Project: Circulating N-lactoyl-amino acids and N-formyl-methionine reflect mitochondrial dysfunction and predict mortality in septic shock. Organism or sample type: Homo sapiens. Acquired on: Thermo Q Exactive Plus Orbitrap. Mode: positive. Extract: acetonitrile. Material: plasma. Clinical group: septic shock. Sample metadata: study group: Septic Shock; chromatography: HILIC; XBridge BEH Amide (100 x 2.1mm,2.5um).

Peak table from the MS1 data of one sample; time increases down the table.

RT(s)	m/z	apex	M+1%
314	255.120	2.8e5	-
314	254.100	2.6e5	-
314	285.116	2.2e5	-
314	283.140	2.1e5	-
314	498.086	2.1e5	-
314	403.142	1.7e5	-
314	99.055	1.6e5	-
314	180.069	1.3e5	-
314	253.081	1.2e5	-
314	180.102	7.8e4	-
314	272.099	7.3e4	-
314	465.213	6.8e4	-
314	195.121	6.4e4	-
314	110.060	5.6e4	-
315	146.093	9.8e5	-
315	372.136	7.0e5	-
315	343.064	5.9e5	-
315	163.110	3.9e5	-
315	164.092	2.9e5	-
315	202.069	2.4e5	-
315	307.026	2.2e5	-
315	191.103	1.9e5	-
315	189.123	1.6e5	-
315	340.113	1.6e5	-
315	386.125	1.1e5	-
315	208.118	1.1e5	-
315	479.229	9.5e4	-
315	139.050	9.5e4	-
315	103.050	9.2e4	-
315	293.056	8.8e4	-
315	313.047	8.4e4	-
315	191.139	8.1e4	-
315	135.081	6.1e4	-
315	187.108	5.5e4	-
316	350.154	1.3e6	-
316	148.097	1.1e6	-
316	413.142	9.8e5	-
316	205.119	6.4e5	-
316	202.082	6.4e5	12
316	128.071	6.0e5	8
316	308.141	5.5e5	-
316	182.092	5.4e5	-
316	246.091	4.7e5	-
316	147.113	4.4e5	-
316	130.050	3.7e5	-
316	265.105	3.3e5	-
316	81.045	2.6e5	-
316	208.064	2.4e5	-
316	271.093	2.1e5	-
316	358.222	1.8e5	-
316	170.092	1.6e5	-
316	249.085	1.4e5	-
316	188.071	1.3e5	-
316	527.074	1.1e5	-
316	232.044	8.7e4	-
316	90.091	7.4e4	-
316	138.055	7.1e4	-
316	374.057	6.9e4	-
316	97.040	6.5e4	-
316	100.039	5.5e4	-
318	114.092	1.3e6	8
318	267.120	1.2e6	-
318	334.140	1.2e6	-
318	191.018	7.9e5	-
318	233.063	5.5e5	-
318	304.158	4.4e5	-
318	190.107	3.8e5	-
318	200.014	3.0e5	-
318	100.076	2.8e5	-
318	102.055	2.6e5	-
318	359.046	2.5e5	-
318	302.142	2.4e5	-
318	85.040	2.2e5	-
318	245.161	1.8e5	-
318	337.142	1.6e5	-
318	194.102	1.5e5	-
318	208.100	1.4e5	-
318	348.202	1.3e5	-
318	224.095	1.2e5	-
318	227.103	1.0e5	-
318	227.139	9.9e4	-
318	403.057	9.3e4	-
318	202.011	9.2e4	-
318	158.118	8.0e4	-
318	503.278	8.0e4	-
318	104.992	6.7e4	-
318	183.076	6.4e4	-
318	478.216	5.8e4	-
318	172.097	5.6e4	-
318	89.071	5.1e4	-
318	116.107	4.8e4	-
318	112.076	4.7e4	-
319	215.139	4.9e5	-
319	88.076	4.3e5	-
319	227.128	4.0e5	-
319	388.074	3.2e5	-
319	245.138	2.8e5	-
319	310.131	2.5e5	-
319	262.165	1.9e5	-
319	432.064	1.8e5	-
319	76.076	1.4e5	-
319	187.144	1.0e5	-
319	230.139	8.9e4	-
319	124.039	7.8e4	-
319	139.098	7.7e4	-
319	119.086	7.6e4	-
319	309.133	7.0e4	-
319	73.076	6.0e4	-
319	279.159	5.9e4	-
319	243.134	5.8e4	-
319	195.088	5.7e4	-
319	111.092	5.4e4	-
319	118.050	4.3e4	-
320	344.207	9.6e5	16
320	123.078	6.0e5	-
320	194.118	5.8e5	-
320	230.186	4.6e5	11
320	74.096	3.0e5	-
320	75.055	2.5e5	-
320	117.066	2.4e5	-
320	252.143	1.3e5	-
320	128.107	8.6e4	-
320	212.128	8.4e4	-
320	101.071	7.8e4	-
320	181.097	4.7e4	-
321	125.004	6.4e5	-
321	167.027	4.7e5	-
321	407.221	4.3e5	-
321	126.012	3.3e5	-
321	93.065	2.6e5	-
321	283.094	2.1e5	-
321	150.039	1.8e5	-
321	159.077	1.8e5	-
321	131.082	1.3e5	-
321	173.129	4.9e4	-
321	88.022	4.7e4	-
322	86.060	3.9e5	-
322	230.175	3.6e5	-
322	375.098	3.4e5	-
322	192.102	2.3e5	-
322	446.136	1.9e5	-
322	279.048	1.9e5	-
322	200.128	1.7e5	-
322	402.098	1.3e5	-
322	228.232	4.3e4	-
323	185.999	8.0e5	-
323	630.965	7.0e5	28
323	78.956	2.0e5	-
325	198.053	1.2e6	-
325	136.933	1.0e6	-
325	179.982	9.6e5	-
325	146.118	8.3e5	-
325	204.042	6.5e5	-
325	244.948	5.0e5	-
325	120.966	4.0e5	-
325	282.903	3.2e5	-
325	162.899	2.3e5	-
325	202.067	2.1e5	-
325	191.982	1.9e5	-
325	158.040	1.7e5	-
325	158.021	1.3e5	-
325	476.763	1.0e5	-
325	238.084	1.0e5	-
326	267.111	9.4e5	12
326	256.982	6.8e5	-
326	186.072	4.2e5	-
326	166.951	4.2e5	-
326	242.079	3.7e5	-
326	136.931	3.5e5	-
326	212.069	3.0e5	-
326	263.003	2.7e5	-
326	232.074	1.3e5	-
326	317.004	1.1e5	-
326	212.956	1.1e5	-
326	314.845	1.0e5	-
326	196.961	7.4e4	-
327	182.058	1.1e6	-
327	136.947	6.4e5	-
327	630.782	5.9e5	-
327	570.762	4.8e5	-
327	136.922	4.0e5	-
327	474.784	3.8e5	-
327	356.855	3.5e5	-
327	668.736	3.4e5	-
327	608.718	3.2e5	-
327	220.942	2.8e5	-
327	416.895	2.8e5	-
327	514.873	2.5e5	-
327	534.805	2.5e5	-
327	526.773	2.4e5	-
327	632.759	2.2e5	-
327	140.942	2.2e5	-
327	806.669	2.1e5	-
327	365.088	2.1e5	-
327	510.741	2.1e5	-
327	610.717	1.9e5	-
327	124.923	1.8e5	-
327	114.893	1.7e5	-
327	696.781	1.7e5	-
327	670.716	1.6e5	-
